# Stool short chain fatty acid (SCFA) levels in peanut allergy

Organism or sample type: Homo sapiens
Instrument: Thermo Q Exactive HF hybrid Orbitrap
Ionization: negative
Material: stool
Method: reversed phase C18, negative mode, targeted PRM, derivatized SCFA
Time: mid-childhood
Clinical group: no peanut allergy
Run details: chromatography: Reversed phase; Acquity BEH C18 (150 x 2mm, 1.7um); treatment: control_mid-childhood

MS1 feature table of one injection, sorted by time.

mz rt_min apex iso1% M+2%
265.8900 4.16 1.9e4 - -
222.9027 4.16 1.2e4 - -
309.8565 4.16 3.2e4 - -
322.8868 4.16 2.1e4 - -
280.8250 4.16 1.8e4 - -
189.9234 4.16 1.6e4 - -
257.8567 4.16 1.3e4 - -
156.0293 4.16 1.3e4 - -
216.9186 4.16 1.2e4 - -
161.9249 4.16 1.2e4 - -
216.8531 4.17 2.3e4 - -
216.9368 4.17 1.9e4 - -
273.9185 4.17 1.6e4 - -
157.8621 4.17 2.3e4 - -
358.8415 4.17 2.0e4 - -
311.8520 4.17 1.8e4 - -
170.9846 4.17 1.2e4 - -
218.9630 4.18 1.5e4 - -
229.8740 4.18 1.5e4 - -
261.8510 4.18 4.0e4 - -
161.8932 4.18 1.4e4 - -
240.9552 4.18 1.3e4 - -
163.9074 4.19 2.9e4 - -
348.8593 4.19 1.8e4 - -
156.9149 4.19 1.7e4 - -
324.8589 4.19 1.7e4 - -
219.8623 4.19 1.6e4 - -
164.8947 4.19 1.5e4 - -
252.9163 4.19 1.2e4 - -
165.9056 4.19 1.0e4 - -
167.0647 4.19 1.0e4 - -
203.8439 4.19 2.9e4 - -
199.9208 4.19 2.0e4 - -
190.9753 4.19 2.0e4 - -
194.9268 4.19 1.9e4 - -
245.8636 4.19 1.9e4 - -
331.9326 4.19 1.7e4 - -
253.9551 4.19 1.7e4 - -
184.8947 4.19 1.5e4 - -
218.8533 4.19 1.3e4 - -
342.8152 4.19 1.2e4 - -
198.8848 4.20 2.4e4 - -
274.8901 4.20 1.3e4 - -
180.0601 4.20 1.2e4 - -
162.9327 4.20 1.2e4 - -
223.0470 4.20 1.1e4 - -
183.0670 4.21 1.2e4 - -
166.0138 4.21 1.3e4 - -
188.8871 4.21 1.3e4 - -
202.9285 4.22 1.3e4 - -
257.8637 4.23 2.7e4 - -
247.9236 4.23 2.5e4 - -
291.8837 4.23 1.8e4 - -
246.8476 4.23 1.5e4 - -
210.9401 4.23 1.3e4 - -
157.0861 4.23 1.3e4 - -
175.0270 4.23 1.2e4 - -
228.0988 4.23 1.2e4 - -
189.8701 4.24 2.2e4 - -
257.9136 4.24 1.9e4 - -
243.8665 4.24 1.6e4 - -
213.8872 4.24 1.6e4 - -
218.9470 4.24 1.1e4 - -
155.0089 4.24 1.3e4 - -
179.8412 4.24 2.5e4 - -
309.8703 4.24 1.7e4 - -
244.8505 4.24 1.3e4 - -
279.0849 4.24 1.2e4 - -
163.9405 4.25 1.9e4 - -
265.8955 4.25 1.7e4 - -
159.9810 4.25 1.5e4 - -
163.0085 4.25 1.9e4 - -
238.0579 4.25 1.6e4 - -
275.8745 4.25 1.5e4 - -
154.0137 4.25 1.4e4 - -
259.8612 4.26 1.4e4 - -
312.0952 4.26 1.2e4 - -
174.8864 4.27 2.8e4 - -
193.8150 4.27 2.7e4 - -
221.1041 4.27 1.3e4 - -
311.8520 4.27 1.3e4 - -
266.8826 4.27 1.7e4 - -
169.8329 4.27 1.3e4 - -
294.9534 4.28 1.6e4 - -
161.8932 4.28 1.3e4 - -
195.0599 4.28 1.3e4 - -
316.9479 4.28 1.2e4 - -
156.0293 4.28 1.1e4 - -
177.8441 4.28 2.8e4 - -
238.9315 4.28 1.9e4 - -
211.8304 4.28 1.4e4 - -
257.9192 4.28 1.4e4 - -
302.1009 4.28 1.2e4 - -
255.8666 4.28 2.7e4 - -
265.0582 4.28 1.5e4 - -
273.9532 4.28 1.4e4 - -
229.9393 4.28 1.4e4 - -
204.9311 4.28 1.1e4 - -
158.0464 4.29 3.2e4 - -
204.9348 4.30 1.3e4 - -
